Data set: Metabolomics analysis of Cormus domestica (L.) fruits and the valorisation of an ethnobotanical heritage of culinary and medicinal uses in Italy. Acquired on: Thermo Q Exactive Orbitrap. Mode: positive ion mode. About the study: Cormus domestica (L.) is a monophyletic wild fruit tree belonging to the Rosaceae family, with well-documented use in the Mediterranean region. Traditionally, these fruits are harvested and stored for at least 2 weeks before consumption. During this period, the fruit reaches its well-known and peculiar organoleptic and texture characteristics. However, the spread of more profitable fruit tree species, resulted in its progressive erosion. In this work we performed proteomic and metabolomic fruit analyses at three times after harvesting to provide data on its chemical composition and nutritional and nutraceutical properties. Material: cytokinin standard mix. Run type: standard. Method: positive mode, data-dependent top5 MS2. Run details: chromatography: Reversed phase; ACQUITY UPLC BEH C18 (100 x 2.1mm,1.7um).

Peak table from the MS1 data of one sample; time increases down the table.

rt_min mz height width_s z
13.79 146.944 4.1e5 4 -
13.79 109.959 3.8e5 5 -
13.79 128.933 3.2e5 5 -
13.79 107.971 3.0e5 26 -
13.79 183.138 1.8e5 13 -
13.81 194.975 2.9e5 5 -
13.81 119.950 2.3e5 69 -
13.81 99.969 2.0e5 39 -
13.82 270.251 2.5e5 18 -
13.85 161.973 3.5e5 55 -
13.85 142.086 1.9e5 10 -
13.86 183.032 1.8e5 15 -
13.86 298.282 1.7e5 6 -
13.86 120.044 1.7e5 7 -
13.86 216.946 1.7e5 7 -
13.88 193.086 1.8e5 11 -
13.88 173.153 1.8e5 28 -
13.88 170.117 1.7e5 5 -
13.89 140.070 1.6e5 4 -
13.89 153.066 1.5e5 5 -
13.89 313.274 1.5e5 7 -
13.92 135.023 1.4e5 5 -
13.93 188.092 1.4e5 14 -
13.96 144.138 1.9e5 16 -
13.96 106.086 1.5e5 8 -
14.00 146.994 2.4e5 64 -
14.00 183.032 1.9e5 8 -
14.00 103.075 1.8e5 42 -
14.00 324.217 1.5e5 6 -
14.01 149.132 1.3e5 7 -
14.03 222.975 1.4e5 7 -
14.04 164.948 6.9e5 56 -
14.04 217.104 2.5e5 20 -
14.04 112.076 1.5e5 8 -
14.04 171.062 1.5e5 6 -
14.05 162.991 5.9e5 4 -
14.09 109.959 2.0e5 9 -
14.09 270.251 1.8e5 20 -
14.09 140.034 1.6e5 16 -
14.09 263.237 1.5e5 10 -
14.11 163.940 2.4e5 55 -
14.11 172.942 2.1e5 19 -
14.11 188.978 1.6e5 11 -
14.15 153.956 2.1e5 50 -
14.18 137.025 1.5e5 7 -
14.19 183.032 1.6e5 10 -
14.19 107.950 1.3e5 5 -
14.20 134.987 1.5e5 7 -
14.20 188.092 1.5e5 6 -
14.20 236.990 1.5e5 7 -
14.22 243.232 5.5e5 74 -
14.22 187.169 1.7e5 15 -
14.22 207.048 1.7e5 11 -
14.22 223.205 1.5e5 4 -
14.22 124.076 1.4e5 5 -
14.22 186.993 1.4e5 9 -
14.23 116.966 2.0e5 35 -
14.23 187.096 1.5e5 14 -
14.24 90.055 1.7e5 15 -
14.24 327.253 1.7e5 7 -
14.24 112.076 1.6e5 36 -
14.24 300.290 1.4e5 17 -
14.24 286.282 1.4e5 7 -
14.28 181.158 2.1e5 52 -
14.28 193.086 2.0e5 7 -
14.28 153.066 1.5e5 13 -
14.28 175.096 1.5e5 5 -
14.28 180.073 1.3e5 10 -
14.31 97.101 1.7e5 11 -
14.31 229.180 1.6e5 11 -
14.31 149.132 1.6e5 20 -
14.31 120.055 1.5e5 17 -
14.33 172.115 1.6e5 13 -
14.33 128.107 1.4e5 5 -
14.33 133.961 1.4e5 18 -
14.33 152.997 1.3e5 8 -
14.34 128.980 2.1e5 7 -
14.34 130.932 2.0e5 7 -
14.35 151.971 1.4e5 6 -
14.37 171.991 1.4e5 9 -
14.37 188.092 1.4e5 5 -
14.38 236.990 1.3e5 6 -
14.39 166.986 1.8e5 25 -
14.39 173.153 1.5e5 23 -
14.43 143.950 2.2e5 29 -
14.45 137.025 1.6e5 33 -
14.48 106.086 1.5e5 25 -
14.49 121.028 1.9e5 65 -
14.49 172.115 1.5e5 15 -
14.49 130.055 1.3e5 6 -
14.50 319.078 2.2e5 7 -
14.50 285.242 1.8e5 24 -
14.50 195.113 1.5e5 14 -
14.50 158.081 1.5e5 5 -
14.50 225.185 1.4e5 6 -
14.50 141.127 1.3e5 11 -
14.52 223.205 1.5e5 13 -
14.52 169.050 1.3e5 7 -
14.53 294.000 1.4e5 11 -
14.53 186.993 1.4e5 28 -
14.56 106.992 1.2e5 8 -
14.60 152.056 1.3e5 11 -
14.61 327.253 1.9e5 16 -
14.61 188.092 1.4e5 13 -
14.61 300.290 1.3e5 19 -
14.67 211.169 1.5e5 17 -
14.67 229.180 1.4e5 13 -
14.68 128.107 1.2e5 7 -
14.71 162.055 1.4e5 25 -
14.71 180.073 1.4e5 16 -
14.71 172.942 1.4e5 14 -
14.71 156.102 1.2e5 9 -
14.72 120.055 1.5e5 15 -
14.73 72.081 1.3e5 5 -
14.76 285.000 1.3e5 10 -
14.76 188.008 1.3e5 16 -
14.78 166.986 1.5e5 9 -
14.78 86.953 1.4e5 7 -
14.83 130.923 1.6e5 6 -
14.83 185.042 1.3e5 9 -
14.84 124.076 1.6e5 3 -
14.87 180.979 3.4e5 37 -
14.87 136.039 1.3e5 7 -
14.87 229.180 1.3e5 6 -
14.88 209.153 1.4e5 5 -
14.90 188.092 1.7e5 11 -
14.90 153.007 1.2e5 10 -
14.91 166.986 1.3e5 6 -
